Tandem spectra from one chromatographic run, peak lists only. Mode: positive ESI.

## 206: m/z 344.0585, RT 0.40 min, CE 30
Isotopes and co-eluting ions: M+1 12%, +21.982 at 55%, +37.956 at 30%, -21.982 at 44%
170.0419	1000
215.0161	951
344.0571	734
92.1037	583
284.0740	551
316.7253	235
96.9224	223
58.0567	210
60.0301	188

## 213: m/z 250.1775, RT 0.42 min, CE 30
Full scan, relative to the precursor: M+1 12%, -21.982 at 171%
250.1770	1000
243.7916	147
69.0702	131
60.0666	126
93.0377	124
53.9460	96

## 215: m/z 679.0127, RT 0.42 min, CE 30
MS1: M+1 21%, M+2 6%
268.9983	1000
186.9952	793
104.9927	447
92.1056	297
92.1004	142
68.8910	116
306.6704	112
357.6920	108
314.9578	96

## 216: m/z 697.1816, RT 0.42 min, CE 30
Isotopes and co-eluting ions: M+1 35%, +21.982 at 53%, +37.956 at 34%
637.1624	1000
92.1055	273
92.1000	260
575.7395	212
613.7203	157
77.9831	152
121.8958	141
83.0576	134
652.5283	134
84.8727	121

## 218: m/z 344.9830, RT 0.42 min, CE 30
104.9926	1000
220.8965	471
202.8861	302
262.9813	260
98.9193	253
180.9038	168
280.9068	112
138.1161	98
273.2838	97
264.0951	95

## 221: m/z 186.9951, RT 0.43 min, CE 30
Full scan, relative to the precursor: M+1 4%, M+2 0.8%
104.9926	1000

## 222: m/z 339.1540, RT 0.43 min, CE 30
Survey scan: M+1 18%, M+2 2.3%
62.9826	1000
339.1539	443
266.1246	34
92.1027	26
283.0921	24
77.9692	24
244.1008	22
325.0817	21
187.1033	21
164.9304	20

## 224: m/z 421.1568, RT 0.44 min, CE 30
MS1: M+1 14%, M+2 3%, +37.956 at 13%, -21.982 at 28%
339.1549	1000
62.9826	995
144.9857	127
92.1056	123
110.9697	99
101.9417	90
269.2743	86
76.9795	84

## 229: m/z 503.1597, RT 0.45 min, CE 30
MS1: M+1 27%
339.1535	1000
62.9825	921
144.9850	373
116.1548	273
86.8637	224

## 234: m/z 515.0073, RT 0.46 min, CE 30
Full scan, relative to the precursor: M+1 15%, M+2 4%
186.9952	1000
104.9927	818
268.9979	426
268.9160	38

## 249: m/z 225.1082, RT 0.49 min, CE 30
142.0348	1000
119.0191	648
161.0656	461
160.0457	317
179.0762	298
164.9294	201
137.0295	194
101.0088	155
124.0243	123
92.1013	64

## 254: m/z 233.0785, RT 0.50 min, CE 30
130.0861	1000
173.0336	298
132.0067	261
113.0838	242
233.0802	231
92.1037	226
146.0167	154

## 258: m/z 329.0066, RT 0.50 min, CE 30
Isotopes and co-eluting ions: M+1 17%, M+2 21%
104.9927	1000
186.9113	315
247.0031	202
78.9562	122
264.9303	115
204.9222	99
92.1043	75
268.9149	61
191.1350	58
147.9302	58

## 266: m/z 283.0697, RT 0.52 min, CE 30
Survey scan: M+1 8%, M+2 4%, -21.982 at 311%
283.0696	1000
59.0611	66
119.0489	46
92.1053	38
53.9019	19

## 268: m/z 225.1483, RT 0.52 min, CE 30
225.1483	1000
142.0349	176
119.0192	100
161.0659	69
160.0452	46
179.0763	34
137.0296	29
164.9296	24
101.0087	24
124.0244	24

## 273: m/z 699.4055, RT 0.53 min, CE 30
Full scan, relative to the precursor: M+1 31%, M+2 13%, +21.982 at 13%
142.1805	1000
544.8691	904
146.8715	879
571.3247	855
288.7523	845
89.0084	792
135.8677	759
91.9964	741

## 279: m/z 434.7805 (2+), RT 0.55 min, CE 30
334.7263	1000
102.0918	928
123.1172	534
202.1067	520
434.7795	342
485.2814	293
284.1848	205
742.7861	180
613.4573	178
81.0704	176

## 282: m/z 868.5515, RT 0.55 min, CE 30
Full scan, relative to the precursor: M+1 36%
92.1016	1000
761.2407	456
741.8348	408
102.0914	340
92.1068	317

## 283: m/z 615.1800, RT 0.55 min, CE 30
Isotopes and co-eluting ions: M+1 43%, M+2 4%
615.1760	1000
92.1044	652
568.7147	416
416.3166	413
72.9442	344
51.0771	248

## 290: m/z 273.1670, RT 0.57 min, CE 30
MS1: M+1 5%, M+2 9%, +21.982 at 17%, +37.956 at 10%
273.1670	1000
92.1011	312
92.1060	222
98.1225	181
156.1827	167
269.7280	160
137.9652	158
159.1758	148
166.1935	145

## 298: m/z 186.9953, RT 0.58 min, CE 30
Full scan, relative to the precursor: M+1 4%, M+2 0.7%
104.9927	1000

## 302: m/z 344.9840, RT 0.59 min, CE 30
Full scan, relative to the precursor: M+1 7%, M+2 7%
104.9926	1000
262.9805	190
202.8860	92
92.1050	85
280.9051	73
164.1738	68
159.1324	60
261.2841	58

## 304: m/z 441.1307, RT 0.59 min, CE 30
92.1037	1000
398.3761	568
112.8960	504
246.0034	495
106.9466	489
111.0071	487
136.1531	431
86.0656	426

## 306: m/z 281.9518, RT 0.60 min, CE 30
104.9926	1000
205.8397	315
199.9569	274
54.0213	240
90.1233	231

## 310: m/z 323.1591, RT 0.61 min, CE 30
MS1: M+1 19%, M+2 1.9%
323.1589	1000
127.0391	18
109.0289	17
92.1009	15
104.9928	13
92.1059	10

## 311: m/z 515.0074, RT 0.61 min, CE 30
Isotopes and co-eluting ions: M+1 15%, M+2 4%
186.9952	1000
104.9927	836
268.9981	334
92.1049	138
433.5287	58
373.9313	48

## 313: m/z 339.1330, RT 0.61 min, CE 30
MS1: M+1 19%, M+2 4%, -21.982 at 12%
339.1330	1000
92.1011	57
297.8257	46
92.1059	42
209.8400	39

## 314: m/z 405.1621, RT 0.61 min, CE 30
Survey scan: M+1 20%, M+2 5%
323.1590	1000
363.1508	29

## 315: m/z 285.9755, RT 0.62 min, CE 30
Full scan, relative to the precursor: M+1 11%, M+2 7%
92.1037	1000
175.0483	299
201.2169	296
80.9484	274

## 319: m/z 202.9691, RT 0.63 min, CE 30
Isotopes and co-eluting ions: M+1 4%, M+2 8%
119.0191	1000
137.0293	514
120.9663	394
101.0086	250
161.0658	235
179.0769	142
108.8452	71
157.1569	69
129.0471	63

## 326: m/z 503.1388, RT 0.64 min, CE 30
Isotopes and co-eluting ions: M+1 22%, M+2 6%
339.1326	1000
323.1572	115
92.1025	112
497.1915	61
164.9288	59
281.7941	59
172.9350	54
278.8027	50
72.0376	49
70.9742	46

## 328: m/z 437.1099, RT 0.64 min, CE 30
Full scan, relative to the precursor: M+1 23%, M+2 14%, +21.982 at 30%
355.1082	1000
339.1321	211
135.0804	165
421.1395	156
209.1177	154
197.0489	149

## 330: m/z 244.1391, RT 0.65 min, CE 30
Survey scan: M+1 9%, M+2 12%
119.0191	1000
161.0658	937
142.0347	616
179.0760	505
101.0087	255
137.0295	190
160.0453	174
184.0820	80
92.1003	79
124.0248	78

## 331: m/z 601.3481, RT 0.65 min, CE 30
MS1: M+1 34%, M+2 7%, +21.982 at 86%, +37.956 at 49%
323.1591	1000
288.7477	115
127.9522	108
59.9107	105

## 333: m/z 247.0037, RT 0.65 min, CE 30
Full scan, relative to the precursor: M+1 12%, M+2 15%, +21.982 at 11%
104.9926	1000
82.9457	292
164.9294	270
92.1036	115
186.9123	78
188.0707	61
70.9246	57
68.9734	52

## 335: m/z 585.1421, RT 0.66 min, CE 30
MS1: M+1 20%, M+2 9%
339.1342	1000
323.1611	402
88.8834	189
73.8809	186
92.1053	186
91.0602	185
247.8029	183
141.9762	173
92.0999	167

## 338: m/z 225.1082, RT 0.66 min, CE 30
142.0348	1000
119.0192	621
161.0657	313
160.0455	249
179.0761	202
101.0088	181
137.0293	178
124.0244	113
164.9296	71
184.0823	50

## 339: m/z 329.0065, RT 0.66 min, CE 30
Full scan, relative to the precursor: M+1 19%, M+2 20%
104.9926	1000
247.0049	117
98.9850	89
186.9122	70
264.9302	70
54.0739	62
166.9007	60
247.2223	55
74.9534	52

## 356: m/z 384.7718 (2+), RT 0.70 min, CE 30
102.0916	1000
384.7710	308
92.1009	182
585.3724	159
123.1168	157
387.8691	139
146.8773	122
255.7921	116
284.1855	115
128.1073	112

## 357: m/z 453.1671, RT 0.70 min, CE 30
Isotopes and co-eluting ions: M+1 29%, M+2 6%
453.1647	1000
92.1050	883
428.9275	365
206.9886	337
232.9690	298
240.2684	291
72.8827	271
58.9163	249

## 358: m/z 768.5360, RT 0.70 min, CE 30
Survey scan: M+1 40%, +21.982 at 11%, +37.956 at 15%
102.0919	1000
429.3092	784
768.5342	770
514.0271	688
66.9862	668
608.7006	667
114.8436	631
259.0682	616
507.5930	601
259.7696	572

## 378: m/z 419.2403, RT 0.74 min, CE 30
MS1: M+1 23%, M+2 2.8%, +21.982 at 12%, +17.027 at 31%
419.2400	1000
209.1180	41
244.7676	20
77.3232	19
97.6757	16

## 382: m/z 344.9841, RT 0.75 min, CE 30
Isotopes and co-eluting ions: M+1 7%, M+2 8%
104.9927	1000
262.9804	250
305.8809	89
92.9068	71

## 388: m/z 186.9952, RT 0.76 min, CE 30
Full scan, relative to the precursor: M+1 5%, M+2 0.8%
104.9926	1000
140.9945	26
98.9846	21

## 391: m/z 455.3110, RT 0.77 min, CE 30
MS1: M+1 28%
59.0612	1000
92.1046	159
388.3260	115
53.9732	99

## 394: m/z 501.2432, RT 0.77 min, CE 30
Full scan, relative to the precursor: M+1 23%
419.2395	1000
499.5208	231
345.8535	227
210.1555	218
91.9851	209
127.0703	205
98.9580	192

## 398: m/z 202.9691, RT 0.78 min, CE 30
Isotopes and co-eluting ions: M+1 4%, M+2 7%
119.0191	1000
137.0294	460
120.9660	320
101.0088	230
161.0659	221
179.0764	178
179.9778	126
92.1051	91
62.9823	72

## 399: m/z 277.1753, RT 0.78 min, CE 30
277.1748	1000
174.1122	761
130.0862	392
100.0760	367
112.8960	254
92.1031	161
149.0228	156
112.0757	134
153.1162	109
208.0193	104

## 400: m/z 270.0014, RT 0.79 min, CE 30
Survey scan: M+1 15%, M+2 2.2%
104.9927	1000
105.9961	462
92.1026	192
195.2414	90
59.0611	76

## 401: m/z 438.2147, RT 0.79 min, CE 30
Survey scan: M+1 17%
92.1043	1000
423.6784	473
90.0791	426
76.9206	419
147.1278	401
81.0907	369

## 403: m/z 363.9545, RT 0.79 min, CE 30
104.9928	1000
107.9777	258
141.1873	208
64.0949	196

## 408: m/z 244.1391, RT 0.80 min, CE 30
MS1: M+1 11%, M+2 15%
161.0658	1000
119.0191	905
142.0349	662
179.0762	519
137.0295	295
101.0088	288
160.0448	179
143.0553	71
124.0241	62
179.0404	60

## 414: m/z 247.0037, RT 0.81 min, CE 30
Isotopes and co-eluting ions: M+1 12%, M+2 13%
104.9926	1000
92.1041	209
164.9303	146
242.8722	99
82.9454	99
157.0992	94
168.1654	82
146.9753	76

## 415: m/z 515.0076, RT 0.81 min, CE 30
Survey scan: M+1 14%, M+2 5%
186.9953	1000
104.9927	806
141.3636	278
58.5456	266
81.0188	258
125.4750	249
71.4811	244

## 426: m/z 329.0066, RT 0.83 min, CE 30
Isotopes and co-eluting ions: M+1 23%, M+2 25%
104.9924	1000
78.9562	157
92.1009	141
92.1059	121
59.0613	117

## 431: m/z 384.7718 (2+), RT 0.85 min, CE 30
102.0917	1000
384.7705	373
202.1067	189
123.1172	187
585.3745	181
92.1000	135
92.1061	131
81.0704	129
334.7279	121
234.1783	119

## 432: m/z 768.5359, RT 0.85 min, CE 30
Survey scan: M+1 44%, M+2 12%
768.5316	1000
102.0917	688
385.2701	375
184.1700	340

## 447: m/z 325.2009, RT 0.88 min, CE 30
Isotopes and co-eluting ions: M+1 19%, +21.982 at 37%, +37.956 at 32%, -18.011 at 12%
209.1170	1000
237.1124	918
92.1019	828
140.0242	289

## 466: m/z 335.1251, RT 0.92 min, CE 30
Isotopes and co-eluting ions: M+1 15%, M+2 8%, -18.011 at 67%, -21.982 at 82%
335.1229	1000
164.9302	990
276.8198	848
68.9091	793
90.9120	750
54.9659	637

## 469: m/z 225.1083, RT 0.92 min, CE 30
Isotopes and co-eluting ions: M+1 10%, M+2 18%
142.0348	1000
119.0190	557
161.0658	454
160.0453	291
179.0762	203
101.0086	153
137.0293	136
124.0242	111
84.0812	59
184.0820	55

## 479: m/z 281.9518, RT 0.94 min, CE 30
104.9925	1000
216.9969	703
168.0692	378
87.8896	352
119.8696	348

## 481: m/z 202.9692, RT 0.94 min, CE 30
119.0191	1000
137.0294	427
101.0086	253
179.0762	190
161.0655	171
179.9783	74
120.9656	74
93.0891	61
117.0973	54
103.8639	50

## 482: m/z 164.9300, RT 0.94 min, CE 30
142.0349	1000
119.0191	513
164.9300	225
160.0454	208
101.0086	157
137.0293	151
124.0243	106
62.9825	81
82.9983	24
109.1018	22

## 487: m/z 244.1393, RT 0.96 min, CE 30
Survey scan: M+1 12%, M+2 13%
119.0191	1000
161.0657	961
142.0348	660
179.0762	647
137.0294	343
101.0088	219
160.0455	176
184.0822	90
124.0246	67
143.0559	48

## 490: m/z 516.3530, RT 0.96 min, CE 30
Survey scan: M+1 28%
249.1479	1000
219.1741	796
291.3366	345
357.1230	307
61.0807	302
92.8676	296
146.1073	290
87.0039	263

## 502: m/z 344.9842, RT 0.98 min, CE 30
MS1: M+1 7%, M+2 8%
104.9926	1000
92.1038	287
262.9809	282
196.0363	148
87.9499	146
199.0247	141
72.9442	122

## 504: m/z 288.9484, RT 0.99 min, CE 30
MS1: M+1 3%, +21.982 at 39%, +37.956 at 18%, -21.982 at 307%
208.9824	1000
162.9765	937
64.9781	789
288.9477	778
190.9722	744
266.0648	608
104.9927	466
227.2752	415
236.8681	374
86.8871	346

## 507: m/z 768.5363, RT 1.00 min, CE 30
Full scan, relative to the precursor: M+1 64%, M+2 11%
92.1032	1000
768.5373	624
102.0920	570
712.8656	561
124.9352	490
361.3496	483
114.0381	471
531.2950	463
390.4450	430
471.8730	429

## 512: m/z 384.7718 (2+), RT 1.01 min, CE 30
384.7704	1000
102.0918	992
97.0276	536
234.1767	522
246.8616	453
159.3560	449
427.1371	410
642.8813	395
171.4960	394
237.2705	377

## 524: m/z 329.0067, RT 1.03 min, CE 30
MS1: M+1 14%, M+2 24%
104.9926	1000
92.1024	305
251.4105	176
98.9846	161
58.3266	133

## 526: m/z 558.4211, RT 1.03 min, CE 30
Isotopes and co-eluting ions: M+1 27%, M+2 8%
63.5080	1000
128.1855	985
116.5419	942
101.1333	933
61.5776	917
88.9312	917
72.5415	867
61.9709	763

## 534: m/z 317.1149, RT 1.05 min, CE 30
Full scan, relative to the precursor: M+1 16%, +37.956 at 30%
93.8691	1000
193.1692	950
74.9349	888
153.8832	875
132.1470	861

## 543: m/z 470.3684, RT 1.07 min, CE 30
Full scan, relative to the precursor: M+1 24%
92.1028	1000
130.0097	876
180.2249	832
89.0600	814
193.8001	735
178.9230	733
358.2307	719
212.8245	715
84.8821	648

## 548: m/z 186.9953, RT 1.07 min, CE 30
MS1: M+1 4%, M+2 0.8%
104.9927	1000
98.9848	63
85.7036	55
140.9943	55
142.2338	43
128.6134	41
105.8134	38
69.1585	36
74.8203	36
97.3226	35

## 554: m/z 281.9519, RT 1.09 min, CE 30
104.9928	1000
92.1022	421
170.9277	411
146.0408	408
149.9780	377
60.9848	301

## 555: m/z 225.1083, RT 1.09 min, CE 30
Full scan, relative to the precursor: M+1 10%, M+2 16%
142.0349	1000
119.0191	573
161.0658	405
160.0453	237
179.0764	196
101.0088	190
137.0296	149
124.0245	129
84.0813	57
92.1037	43

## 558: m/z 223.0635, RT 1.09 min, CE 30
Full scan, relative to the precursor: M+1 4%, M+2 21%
149.0236	1000
223.0629	1000
98.9762	464
207.0329	365
159.0502	328
116.9863	314
164.9289	313
193.8458	265

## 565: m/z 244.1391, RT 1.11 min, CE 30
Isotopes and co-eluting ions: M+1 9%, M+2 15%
161.0658	1000
119.0191	927
142.0348	655
179.0761	501
137.0295	260
101.0086	248
160.0452	145
184.0816	98
124.0247	68
92.1033	51

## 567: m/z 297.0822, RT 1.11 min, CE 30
144.1603	1000
92.1047	920
59.0612	918
109.9064	878
206.0040	794
61.9749	707

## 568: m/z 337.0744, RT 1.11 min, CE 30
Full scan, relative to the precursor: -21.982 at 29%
92.1052	1000
285.9430	804
125.0393	771
268.7128	739
128.0001	657

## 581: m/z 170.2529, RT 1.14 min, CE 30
126.0916	1000
152.1065	601
141.1272	515
111.9582	398
92.1026	334
51.9085	276

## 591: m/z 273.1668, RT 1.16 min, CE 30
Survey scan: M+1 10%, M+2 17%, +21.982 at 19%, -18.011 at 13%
273.1659	1000
149.7294	218
68.5579	212

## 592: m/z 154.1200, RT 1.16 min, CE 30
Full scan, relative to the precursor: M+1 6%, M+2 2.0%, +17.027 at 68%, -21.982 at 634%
154.1216	1000
111.0657	352
125.0812	286
112.0742	261
126.9202	176
139.9354	175
92.1034	171

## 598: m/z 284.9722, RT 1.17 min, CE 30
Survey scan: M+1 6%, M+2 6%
120.9661	1000
113.7041	417
216.3664	363
133.4476	351
97.4592	348
56.9857	285

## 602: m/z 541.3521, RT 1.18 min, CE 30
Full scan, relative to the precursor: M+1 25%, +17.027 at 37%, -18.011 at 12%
92.1024	1000
299.9707	646
111.8414	644
98.0006	615

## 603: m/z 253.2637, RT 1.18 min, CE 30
253.2636	1000
90.0291	164
67.0287	140
60.9790	138

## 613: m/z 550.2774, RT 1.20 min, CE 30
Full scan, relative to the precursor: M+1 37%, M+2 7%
92.1036	1000
439.7256	803
135.8432	775
539.2457	739
75.0130	699
62.0067	655
128.9519	649
90.0394	614
68.9343	600

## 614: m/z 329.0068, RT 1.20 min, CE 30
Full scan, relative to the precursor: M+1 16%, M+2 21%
104.9928	1000
214.2000	345
225.0625	325
234.7440	313
96.9065	306
298.1711	293
92.1001	267
58.9642	253

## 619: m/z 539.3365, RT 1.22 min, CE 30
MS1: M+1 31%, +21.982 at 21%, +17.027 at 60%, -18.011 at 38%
231.1016	1000
510.2164	351
493.3357	333
111.9387	262
152.1262	238

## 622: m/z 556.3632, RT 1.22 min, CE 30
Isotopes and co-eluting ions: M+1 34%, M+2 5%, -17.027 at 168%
531.5467	1000
250.2213	805
121.0871	740
128.8905	720
201.1482	710
57.9737	651

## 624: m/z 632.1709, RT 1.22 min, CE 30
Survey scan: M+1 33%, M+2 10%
632.1668	1000
92.1053	798
382.8845	742
247.0235	703
106.9511	582

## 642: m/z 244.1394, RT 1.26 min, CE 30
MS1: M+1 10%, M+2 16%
161.0659	1000
119.0191	852
142.0350	660
179.0764	547
137.0294	319
101.0087	265
160.0453	181
124.0244	80
184.0821	79
179.0399	70

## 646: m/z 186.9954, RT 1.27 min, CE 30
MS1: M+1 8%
104.9927	1000
79.7931	163
81.4422	148
69.3496	130

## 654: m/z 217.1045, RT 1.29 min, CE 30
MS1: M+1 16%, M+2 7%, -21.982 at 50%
217.1045	1000
92.1037	158
176.9824	89
63.0783	50

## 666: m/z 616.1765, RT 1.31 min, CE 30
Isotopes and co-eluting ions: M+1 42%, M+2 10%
616.1724	1000
339.3867	377
370.7425	333
453.3812	325
372.4278	302

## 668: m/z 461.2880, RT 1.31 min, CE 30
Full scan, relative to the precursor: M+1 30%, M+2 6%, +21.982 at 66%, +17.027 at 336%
461.2863	1000
209.1175	923
135.0809	769
128.1203	498
305.0985	480
84.9358	410
52.9519	391

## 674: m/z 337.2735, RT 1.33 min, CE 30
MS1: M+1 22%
95.0859	1000
81.0705	931
337.2727	824
83.0861	564
69.0708	449
76.0359	443
242.7564	426
55.0551	421
73.0246	398

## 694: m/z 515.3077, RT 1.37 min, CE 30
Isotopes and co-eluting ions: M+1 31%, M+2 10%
59.0613	1000
92.1048	213
448.8517	140
141.8418	115
58.0517	106
58.0547	95

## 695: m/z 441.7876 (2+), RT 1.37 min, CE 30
102.0917	1000
334.7266	658
123.1168	441
441.7915	417
216.1228	333
202.1073	275
485.2843	216
284.1852	160
92.1005	158
699.4004	104

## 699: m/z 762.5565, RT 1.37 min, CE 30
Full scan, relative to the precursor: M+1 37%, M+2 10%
89.0601	1000
92.1021	892
133.0860	646
732.7996	563
252.1921	517
467.4930	497
240.1103	479
334.8532	431
462.9126	424
130.8444	393

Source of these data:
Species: Homo sapiens
MS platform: Thermo Q Exactive Orbitrap
Sample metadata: method: lipidomics, positive mode; extract: MeOH:MeCN:H2O (5:3:2); material: cultured CD34+-derived reticulocytes
Title: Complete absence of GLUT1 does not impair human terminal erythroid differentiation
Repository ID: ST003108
